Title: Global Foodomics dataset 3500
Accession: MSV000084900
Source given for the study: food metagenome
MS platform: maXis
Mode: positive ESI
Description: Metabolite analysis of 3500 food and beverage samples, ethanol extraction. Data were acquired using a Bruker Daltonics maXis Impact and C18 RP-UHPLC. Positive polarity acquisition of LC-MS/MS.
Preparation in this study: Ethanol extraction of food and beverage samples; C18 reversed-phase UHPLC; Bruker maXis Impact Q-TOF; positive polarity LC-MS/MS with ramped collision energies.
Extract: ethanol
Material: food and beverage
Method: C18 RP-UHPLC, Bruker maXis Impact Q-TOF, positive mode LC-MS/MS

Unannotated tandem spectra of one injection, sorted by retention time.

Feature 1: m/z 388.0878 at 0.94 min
135.0424 15
145.0266 12
146.0609 6
163.0390 100
164.0431 10
188.0697 22
189.0710 6
205.0986 3

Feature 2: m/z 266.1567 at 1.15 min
89.0378 3
117.0326 32
120.0782 5
134.0372 5
135.0459 3
137.0595 4
145.0275 100
146.0307 14
149.0603 18
162.0914 4
163.0413 3
166.0843 3
177.0535 87
178.0581 15
178.0902 3
179.0632 4
217.1349 4
246.1677 5

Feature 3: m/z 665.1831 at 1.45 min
120.0800 24
121.0823 2
130.0496 4
131.0531 2
166.0860 74
167.0889 6
186.0905 3
232.0960 8
278.1028 10
279.1056 3
295.1288 85
296.1310 15
297.1318 2
540.0026 4
558.0240 2
622.0295 100
623.0324 16
624.0206 2

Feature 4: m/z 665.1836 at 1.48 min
120.0801 16
121.0858 2
130.0480 3
149.0601 3
166.0859 59
167.0896 5
186.0899 3
232.0978 7
277.1175 2
278.1008 11
295.0801 2
295.1288 83
296.1317 16
477.9962 2
540.0025 5
558.0096 3
622.0286 100
623.0309 12

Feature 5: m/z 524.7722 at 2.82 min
84.0817 3
112.1119 4
129.1376 18
130.0490 4
147.0791 6
163.0380 26
220.0964 74
221.0970 6
291.1701 100
292.1691 7

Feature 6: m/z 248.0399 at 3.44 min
100.0225 32
110.0698 8
112.0213 25
116.0171 10
141.9769 8
143.9936 19
145.0004 8
146.0259 100
147.0249 8
158.0269 11
159.9884 68
162.0069 20
187.9840 25
189.9991 75
191.9981 8
203.1185 10
205.9938 6
231.1078 16

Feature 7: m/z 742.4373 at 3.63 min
129.1001 1
740.4222 1
742.4382 100

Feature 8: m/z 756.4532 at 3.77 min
754.4356 1
756.4536 100

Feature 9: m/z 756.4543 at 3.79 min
754.4378 5
756.4537 100

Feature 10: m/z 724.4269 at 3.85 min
271.0596 1
724.4268 100

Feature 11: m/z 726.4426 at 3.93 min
86.0972 1
120.0794 1
129.1023 2
136.0756 2
151.0365 1
185.0945 1
185.1291 1
200.1001 1
201.1198 1
207.0701 1
271.0616 1
708.4271 1
724.4267 82
726.4429 100

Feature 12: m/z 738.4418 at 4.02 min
120.0804 1
129.1013 1
136.0757 1
151.0379 1
271.0631 1
738.4425 100

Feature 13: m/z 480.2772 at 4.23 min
120.0800 4
129.1016 1
137.0599 1
233.1663 1
315.1192 2
317.0640 6
318.0683 1
382.3105 50
383.3141 15
384.3245 5
385.3272 2
400.3210 100
401.3241 34
402.3329 9
403.3401 2
477.1730 10
478.1780 4
480.2778 63

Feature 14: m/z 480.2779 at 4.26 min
86.0965 4
120.0820 8
129.1017 6
137.0598 4
219.1462 4
317.0638 17
318.0700 4
382.3110 46
383.3148 17
384.3259 35
385.3283 7
400.3219 100
401.3247 32
402.3343 26
403.3408 7
477.1737 23
478.1770 15
480.2783 74

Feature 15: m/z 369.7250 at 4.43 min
124.0406 30
129.1007 21
143.0958 21
157.1113 65
164.1200 50
171.1267 59
173.1296 21
178.1390 52
181.1198 21
199.1553 21
208.1736 100
215.1789 57
253.1924 22
274.2157 21
315.2325 57
316.2349 25
329.2449 55
343.2582 25

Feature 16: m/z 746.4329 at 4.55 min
85.0293 7
113.0605 11
120.0824 10
121.1007 8
129.1007 10
145.0511 7
145.0947 7
173.1265 8
255.2063 7
256.2130 8
257.2172 7
277.1808 8
345.2366 13
347.2585 7
435.2735 7
743.4379 8
744.3120 7
746.4301 100

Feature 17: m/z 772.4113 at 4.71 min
86.0961 6
130.0853 9
145.0472 10
199.1786 5
238.1075 5
272.0672 5
274.1259 7
284.1938 13
292.1392 24
397.2792 11
400.1595 15
418.1728 13
436.1790 29
437.1811 7
454.1922 100
455.1935 16
482.3755 5
772.4103 27

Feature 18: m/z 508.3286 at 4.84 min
125.0955 12
137.0590 9
145.1001 8
147.0773 7
147.1177 9
168.1024 8
171.0993 21
215.0676 13
233.0796 100
234.0805 12
249.1646 12
267.1740 81
268.1758 19
277.1798 10
285.1822 13
301.1817 7
303.1942 15
492.2080 9

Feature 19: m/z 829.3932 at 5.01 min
124.1124 5
146.0598 5
163.0582 5
250.1550 100
251.1571 14
293.1308 9
310.1904 10
312.2025 4
338.1876 16
356.1976 13
475.2042 5
566.7903 6
723.3483 6
826.4615 5
827.3858 4
827.4669 4
827.8869 6
829.3912 35

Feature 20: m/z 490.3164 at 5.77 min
171.0801 24
197.0939 21
221.0969 15
223.1116 16
235.1142 14
249.1275 21
261.1277 17
263.1424 100
264.1450 22
281.1539 47
289.1582 38
299.1641 57
300.1651 17
307.1684 15
401.2472 21
419.2589 41
437.2651 26
455.2818 13

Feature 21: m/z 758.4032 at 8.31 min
97.0274 5
184.0725 11
339.1396 43
340.1442 7
357.1511 34
358.1522 4
371.1703 7
374.7347 4
427.2273 4
441.2468 17
442.2479 5
488.6566 4
585.2417 4
655.3273 3
758.4021 100

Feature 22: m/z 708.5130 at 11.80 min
439.2040 9
495.2677 58
496.2757 20
551.3309 100
552.3325 29
553.3386 6
607.3895 85
608.3961 36
609.3939 7
663.4522 84
664.4570 46
665.4634 9
708.5091 4
